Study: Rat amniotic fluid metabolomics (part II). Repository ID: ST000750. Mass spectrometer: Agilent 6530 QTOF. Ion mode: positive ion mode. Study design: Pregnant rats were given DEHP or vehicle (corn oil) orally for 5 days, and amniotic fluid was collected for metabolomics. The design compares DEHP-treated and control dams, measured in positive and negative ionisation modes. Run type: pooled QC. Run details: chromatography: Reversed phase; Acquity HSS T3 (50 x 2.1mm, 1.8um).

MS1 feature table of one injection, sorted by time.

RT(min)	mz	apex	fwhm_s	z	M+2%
23.54	811.597	6.4e3	11	-	-
23.54	828.584	4.9e3	7	-	-
23.54	883.536	4.5e3	2	1	-
23.54	422.769	4.2e3	3	2	-
23.54	855.557	4.0e3	4	2	-
23.55	832.580	2.5e4	6	1	-
23.55	424.776	8.0e3	11	-	-
23.56	810.597	1.2e4	12	1	-
23.57	403.317	8.6e3	2	-	-
23.57	614.451	8.1e3	4	-	-
23.57	864.568	6.7e3	7	-	-
23.57	315.713	6.4e3	4	-	-
23.57	340.357	5.0e3	3	-	-
23.57	888.561	3.9e3	3	-	-
23.58	827.599	2.0e4	13	-	-
23.58	444.774	1.6e4	6	2	-
23.58	592.469	1.0e4	4	1	-
23.59	758.037	4.4e3	3	2	-
23.59	782.550	6.4e3	4	-	-
23.59	782.038	5.6e3	3	-	-
23.59	703.502	5.0e3	6	2	-
23.59	766.528	4.0e3	4	-	-
23.60	386.749	2.3e4	4	2	-
23.60	759.498	1.7e4	4	1	-
23.60	770.039	1.3e4	4	2	-
23.60	387.748	1.0e4	4	2	-
23.60	728.511	7.8e3	4	2	-
23.60	359.246	5.5e3	4	2	-
23.61	366.236	1.5e4	4	2	-
23.61	399.225	1.2e4	5	2	-
23.61	703.499	6.7e3	5	2	-
23.61	367.236	6.6e3	4	2	-
23.61	771.522	6.0e3	4	-	-
23.61	765.514	4.9e3	4	-	-
23.61	749.514	4.9e3	4	-	-
23.61	475.994	4.7e3	4	3	-
23.62	774.523	4.0e3	4	-	-
23.63	433.279	1.9e4	8	-	-
23.63	804.550	6.2e3	5	1	-
23.63	748.540	4.4e3	5	-	-
23.64	127.967	6.0e3	4	-	-
23.64	441.762	4.2e3	16	2	-
23.64	750.511	5.6e3	6	-	-
23.64	858.593	5.2e3	4	1	39
23.64	865.579	3.9e3	9	-	-
23.65	679.499	1.1e4	3	-	-
23.65	101.965	1.1e4	40	-	-
23.65	655.491	1.0e4	4	-	-
23.65	917.714	8.4e3	4	1	-
23.65	599.465	7.9e3	4	1	-
23.65	141.964	7.7e3	26	-	-
23.65	601.480	6.8e3	4	1	-
23.65	647.487	6.2e3	3	1	-
23.65	671.574	4.4e3	4	-	-
23.65	891.692	4.0e3	3	-	-
23.65	185.108	4.0e3	11	-	-
23.66	874.593	3.1e4	4	1	20
23.66	433.782	2.5e4	3	2	-
23.66	700.494	1.0e4	3	-	-
23.66	445.782	9.8e3	4	2	-
23.66	630.457	5.8e3	4	-	-
23.66	866.581	4.7e3	4	1	45
23.66	608.465	4.4e3	4	-	-
23.66	835.594	4.2e3	3	1	-
23.67	828.607	2.9e4	3	1	-
23.69	785.053	3.9e3	6	-	-
23.69	783.045	9.9e3	5	2	-
23.69	786.521	9.4e3	5	-	-
23.69	755.025	7.6e3	4	2	-
23.69	721.859	4.7e3	4	-	-
23.69	803.502	4.4e3	4	-	-
23.70	380.244	2.1e4	4	2	-
23.70	729.518	1.2e4	4	2	-
23.70	862.624	1.0e4	4	1	-
23.70	801.062	9.4e3	3	2	-
23.70	372.253	6.1e3	5	-	-
23.70	378.245	5.1e3	5	2	-
23.71	450.790	7.6e3	5	2	-
23.71	412.236	7.2e3	5	-	-
23.71	726.541	5.0e3	4	-	-
23.71	493.337	4.5e3	4	3	-
23.72	884.608	1.4e4	7	1	23
23.72	784.558	8.2e3	5	-	-
23.73	791.531	6.0e3	7	1	-
23.73	757.029	4.5e3	3	2	-
23.73	820.553	4.3e3	10	-	-
23.74	774.562	1.6e4	4	1	-
23.74	406.760	1.2e4	3	2	-
23.74	864.577	4.2e3	2	-	-
23.74	631.492	3.1e4	3	1	-
23.74	796.544	2.5e4	3	1	25
23.74	743.563	5.7e3	4	1	-
23.74	853.581	4.7e3	6	-	-
23.75	852.591	1.2e4	4	-	-
23.75	738.548	6.7e3	3	-	-
23.75	597.425	4.7e3	9	1	-
23.76	806.554	1.5e4	9	1	-
23.76	726.511	1.5e4	3	-	-
23.76	829.556	1.3e4	3	-	-
23.76	704.531	1.2e4	3	1	17
23.76	679.496	8.5e3	3	1	-
23.76	371.743	7.9e3	3	2	-
23.77	872.578	1.4e4	5	1	-
23.77	699.542	1.2e4	3	1	-
23.77	677.560	1.1e4	3	-	-
23.77	358.256	9.5e3	3	2	-
23.77	127.956	5.9e3	4	-	-
23.78	441.762	5.8e3	4	2	-
23.79	777.540	7.6e3	2	-	-
23.79	777.043	4.5e3	4	1	-
23.79	344.697	4.4e3	4	2	-
23.79	811.582	3.9e3	3	-	-
23.79	800.524	1.6e4	4	1	-
23.79	406.235	8.7e3	5	-	-
23.79	714.537	7.6e3	4	2	-
23.79	408.749	6.9e3	4	2	-
23.79	394.757	5.8e3	4	-	-
23.80	708.530	1.6e4	3	2	-
23.80	778.536	1.4e4	7	1	-
23.80	393.757	1.2e4	4	2	-
23.80	773.517	1.0e4	4	-	-
23.80	373.244	8.6e3	3	2	-
23.80	394.257	5.7e3	5	-	-
23.81	719.568	1.1e4	4	1	-
23.81	741.548	9.0e3	4	1	-
23.81	728.030	4.6e3	3	-	-
23.82	749.556	2.0e4	5	1	22
23.82	915.737	1.2e4	2	1	-
23.82	263.682	9.3e3	4	-	-
23.82	587.444	6.4e3	3	2	-
23.82	859.627	5.7e3	3	-	-
23.82	531.340	5.0e3	3	-	-
23.83	189.638	1.6e4	4	2	-
23.83	383.265	1.5e4	5	2	-
23.83	169.124	6.4e3	3	-	-
23.83	655.491	5.8e3	14	1	-
23.83	243.169	5.5e3	4	2	-
23.83	766.534	5.5e3	4	1	-
23.83	617.502	4.8e3	3	1	-
23.83	772.542	4.5e3	9	-	-
23.83	854.593	4.4e3	3	-	-
23.84	581.455	1.6e4	4	1	-
23.84	805.554	1.3e4	10	-	-
23.84	425.336	6.0e3	3	-	-
23.84	794.534	5.5e3	4	1	-
23.84	826.558	2.2e4	4	1	-
23.84	812.601	4.5e3	6	-	-
23.85	396.747	3.1e4	4	2	-
23.85	553.393	9.1e3	3	1	-
23.85	141.963	6.8e3	12	-	-
23.87	369.764	6.1e3	4	-	-
23.87	700.572	5.9e3	3	-	-
23.87	774.527	4.3e3	7	-	-
23.87	764.523	4.0e3	6	2	-
23.89	450.298	1.2e4	5	1	-
23.89	749.538	9.8e3	3	-	-
23.89	750.011	6.6e3	3	1	-
23.89	337.170	6.5e3	5	1	43
23.89	393.738	5.2e3	4	-	-
23.89	449.724	4.0e3	4	-	-
23.89	814.500	7.8e3	3	1	-
23.90	421.755	1.1e4	9	2	-
23.90	820.518	7.7e3	3	1	-
23.90	98.962	5.9e3	17	-	-
23.91	826.539	2.6e4	4	1	22
23.91	453.336	6.9e3	7	1	-
23.91	173.961	4.2e3	17	-	-
23.92	917.721	1.6e4	10	1	26
23.92	737.556	1.5e4	4	1	22
23.92	681.507	1.3e4	6	-	-
23.92	715.574	1.2e4	5	1	17
23.92	377.264	1.2e4	4	2	-
23.92	891.701	4.9e3	10	1	40
23.92	671.573	4.4e3	10	-	-
23.92	176.953	4.4e3	16	-	-
23.92	133.930	4.2e3	15	-	-
23.93	168.983	2.9e4	17	-	-
23.93	127.956	6.7e3	5	-	-
23.93	860.594	4.8e3	7	-	-
23.94	830.553	1.2e4	5	1	-
23.94	174.958	7.3e3	16	-	-
23.94	835.595	4.4e3	11	-	-
23.94	144.975	4.3e3	16	-	-
23.94	185.108	3.9e3	5	-	-
23.95	864.515	4.6e3	5	1	-
23.95	860.496	4.6e3	3	1	-
23.95	110.009	4.6e3	50	-	-
23.95	870.523	4.4e3	4	1	50
23.95	418.745	4.1e3	5	2	-
23.96	854.576	7.7e3	9	-	-
23.96	790.535	5.8e3	6	2	-
23.96	855.569	4.1e3	6	-	-
23.96	783.545	4.1e3	5	-	-
23.97	476.314	1.2e4	4	1	-
23.97	788.026	5.8e3	3	1	-
23.98	776.028	5.6e3	3	1	-
23.98	752.041	5.2e3	3	-	-
23.98	783.023	4.0e3	3	-	-
23.99	749.035	2.5e4	3	2	-
23.99	400.764	1.9e4	7	2	-
23.99	380.251	1.3e4	8	2	-
23.99	401.762	9.6e3	8	-	-
23.99	381.251	7.5e3	3	2	-
23.99	759.546	5.8e3	3	-	-
23.99	758.020	5.2e3	4	-	-
23.99	373.262	4.8e3	3	-	-
23.99	759.031	4.1e3	3	-	-
23.99	594.485	4.0e3	4	-	-
24.00	732.033	9.0e3	5	2	-
24.04	831.572	6.4e3	4	-	-
24.04	771.023	4.1e3	4	2	-
24.05	761.036	2.8e4	3	2	-
24.05	770.023	4.9e3	6	-	-
24.05	402.266	4.0e3	8	2	-
24.06	799.521	6.0e3	4	2	-
24.06	852.545	4.9e3	4	1	-
24.06	380.751	4.4e3	5	-	-
24.07	749.035	2.0e4	4	2	-
24.07	787.527	1.7e4	4	-	-
24.07	478.330	9.3e3	5	1	-
24.07	788.025	7.6e3	4	-	-
24.07	413.250	5.0e3	4	-	-
24.08	768.552	2.0e4	4	1	-
24.08	790.533	1.4e4	4	1	-
24.08	759.549	4.5e3	4	-	-
24.08	755.032	4.2e3	2	2	-
24.09	774.042	1.8e4	3	2	-
24.09	403.753	8.7e3	4	2	-
24.09	750.529	6.2e3	4	2	-
24.09	812.538	6.0e3	4	2	-
24.09	777.039	3.8e3	4	1	-
24.09	728.521	2.9e4	3	-	-
24.09	372.748	2.6e4	3	2	-
24.09	775.533	1.3e4	4	2	-
24.09	800.531	1.3e4	4	2	-
24.09	825.540	8.4e3	4	2	-
24.09	809.555	6.6e3	8	-	-
24.09	890.523	4.8e3	4	1	21
24.09	431.750	4.7e3	5	-	-
24.09	783.027	4.3e3	3	-	-
24.09	840.510	4.1e3	4	1	-
24.10	794.531	6.4e3	3	2	-
24.11	766.537	2.4e4	4	1	-
24.11	391.755	1.8e4	4	2	-
24.11	763.531	8.3e3	4	2	-
24.11	798.531	4.2e3	4	-	-
24.11	817.045	3.9e3	14	1	-
24.12	814.042	1.5e4	4	1	-
24.12	762.542	1.1e4	6	2	-
24.12	789.035	1.1e4	4	-	-
24.13	502.331	1.5e4	6	1	-
24.14	866.522	9.6e3	6	1	-
24.14	419.749	9.1e3	6	2	-
24.14	810.536	8.1e3	6	2	-
24.14	337.168	8.1e3	6	1	43
24.14	420.752	5.1e3	6	2	-
24.14	319.195	4.3e3	6	-	-
24.14	803.041	7.8e3	6	-	-
24.14	811.530	4.9e3	6	2	-
24.16	748.562	1.7e4	4	2	-
24.16	416.366	1.5e4	4	1	8
24.16	785.037	4.7e3	4	-	-
24.17	393.259	1.4e4	5	2	-
24.17	787.046	4.6e3	8	2	-
24.18	394.259	6.7e3	5	-	-
24.18	142.991	5.0e3	11	-	-
24.18	129.979	4.5e3	12	-	-
24.19	168.983	1.5e4	11	-	-
24.19	145.954	1.5e4	11	-	-
24.19	140.995	1.3e4	11	-	-
24.19	116.986	7.1e3	11	-	-
24.19	778.051	5.6e3	6	1	80
24.19	413.263	4.5e3	7	1	-
24.19	740.561	4.3e3	7	-	-
24.19	99.970	1.5e4	11	-	-
24.19	750.046	1.4e4	3	1	-
24.19	167.013	1.3e4	11	1	-
24.19	794.566	7.6e3	4	1	-
24.19	378.272	7.1e3	4	2	-
24.19	739.569	6.2e3	4	-	-
24.19	101.965	5.4e3	11	-	-
24.19	141.961	5.2e3	10	-	-
24.19	856.569	4.1e3	7	1	36
24.19	127.955	4.0e3	12	-	-
24.20	776.538	1.7e4	4	2	-
24.20	816.523	1.3e4	2	1	25
24.20	737.053	4.3e3	4	2	-
24.21	752.027	2.5e4	3	1	11
24.21	311.152	6.6e3	3	-	-
24.21	760.521	5.3e3	2	2	-
24.21	822.528	4.8e3	5	-	-
24.21	450.300	4.3e3	4	-	-
24.22	372.273	2.3e4	4	2	-
24.22	727.573	2.1e4	4	1	-
24.22	738.043	1.1e4	3	2	-
24.22	792.547	7.7e3	4	1	-
24.22	787.537	4.9e3	5	-	-
24.22	792.045	4.3e3	4	-	-
24.23	788.534	2.7e4	3	2	-
24.23	478.330	2.0e4	7	1	6
24.23	770.566	1.1e4	7	1	-
24.23	797.531	4.7e3	5	2	-
24.24	890.524	6.6e3	5	1	21
24.24	385.167	5.5e3	5	-	-
24.25	764.531	1.9e4	4	1	-
24.25	431.749	7.7e3	5	2	-
24.25	805.024	5.1e3	4	1	-
24.25	432.749	3.9e3	5	2	-
24.26	835.029	8.0e3	4	1	26
24.27	832.581	7.6e3	5	1	-
24.27	781.049	4.4e3	4	1	-
24.28	717.591	2.9e4	3	1	12
24.28	378.272	5.1e3	3	2	-
24.29	813.540	3.1e4	3	2	-
24.29	822.533	5.5e3	3	2	-
24.29	419.749	5.1e3	3	2	-
24.29	361.167	4.8e3	3	1	43
24.29	866.524	4.7e3	3	-	-
24.30	811.029	5.7e3	4	1	-
24.42	786.530	7.8e3	3	2	-
24.43	789.543	6.9e3	5	2	-
24.44	478.330	1.4e4	5	1	6
24.44	842.530	5.8e3	6	1	23
24.44	410.763	5.7e3	6	2	-
24.44	407.748	5.0e3	5	1	-
24.44	812.036	6.0e3	4	-	-
24.45	811.580	1.6e4	5	-	-
24.45	805.555	8.7e3	9	-	-
24.45	766.546	8.5e3	5	1	-
24.45	814.553	4.8e3	7	2	-
24.45	432.756	4.5e3	4	2	-
24.45	836.544	4.3e3	3	2	-
24.46	827.555	1.9e4	3	2	-
24.46	167.013	5.2e3	7	-	-
24.46	892.536	4.5e3	4	1	-
24.46	99.969	4.3e3	7	-	-
24.47	143.959	1.2e4	7	-	-
24.47	184.985	1.2e4	7	-	-
24.47	168.982	5.6e3	5	1	-
24.47	769.560	4.3e3	6	-	-
24.48	84.960	2.5e4	7	1	-
24.48	145.954	5.1e3	6	-	-
24.48	824.544	5.1e3	5	2	-
24.48	186.981	4.9e3	7	-	-
24.48	392.761	4.6e3	4	2	-
24.49	746.570	2.9e4	4	1	-
24.49	815.556	2.3e4	5	2	-
24.49	791.049	1.5e4	6	1	-
24.49	793.580	5.4e3	8	-	-
24.50	791.567	1.4e4	5	-	-
24.50	742.542	8.5e3	5	-	-
24.50	813.041	6.3e3	4	2	-
24.50	337.168	6.0e3	8	1	49
24.51	430.381	2.2e4	4	-	-
24.51	431.387	1.7e4	4	1	-
24.51	812.550	1.1e4	7	1	-
24.51	504.345	1.1e4	5	1	-
24.51	429.373	1.0e4	3	-	-
24.52	868.535	7.1e3	5	1	19
24.52	420.756	4.2e3	5	-	-
24.53	790.564	2.8e4	5	-	-
24.53	748.530	2.1e4	4	1	13
24.53	792.583	9.3e3	8	-	-
24.54	796.582	2.9e4	3	1	-
24.54	820.581	1.0e4	4	1	-
24.54	818.565	6.9e3	6	1	-
24.55	753.587	1.7e4	4	1	-
24.55	385.281	8.8e3	8	2	-
24.56	777.066	8.2e3	7	2	-
24.62	795.049	9.3e3	6	-	-
24.62	746.515	7.5e3	2	1	-
24.62	807.052	6.1e3	5	-	-
24.63	834.597	2.0e4	10	1	18
24.63	423.771	1.5e4	5	2	-
24.63	402.764	1.4e4	4	2	-
24.63	381.741	6.9e3	3	2	-
24.63	718.574	6.6e3	6	1	13
24.63	774.029	5.4e3	8	-	-
24.64	816.571	1.1e4	9	1	-
24.64	420.757	3.9e3	7	2	-
24.64	818.569	1.7e4	5	1	-
24.64	417.770	8.4e3	5	2	-
24.65	778.548	1.1e4	5	2	-
24.65	791.051	4.3e3	11	-	-
24.65	799.049	4.0e3	8	-	-
24.66	783.051	1.0e4	5	-	-
24.66	775.559	7.8e3	7	-	-
24.67	390.765	3.1e4	4	2	-
24.67	386.763	3.1e4	5	2	-
24.67	700.529	1.5e4	4	1	13
24.67	758.044	6.9e3	4	1	-
24.67	761.547	6.0e3	3	2	-
24.67	722.511	4.5e3	4	1	-
24.67	754.043	4.4e3	2	-	-
24.68	776.553	7.6e3	4	1	-
24.68	399.757	6.8e3	4	2	-
24.68	856.577	6.4e3	8	1	-
24.68	798.055	6.2e3	7	-	-
24.68	369.743	4.2e3	4	-	-
24.69	167.013	1.1e4	8	-	-
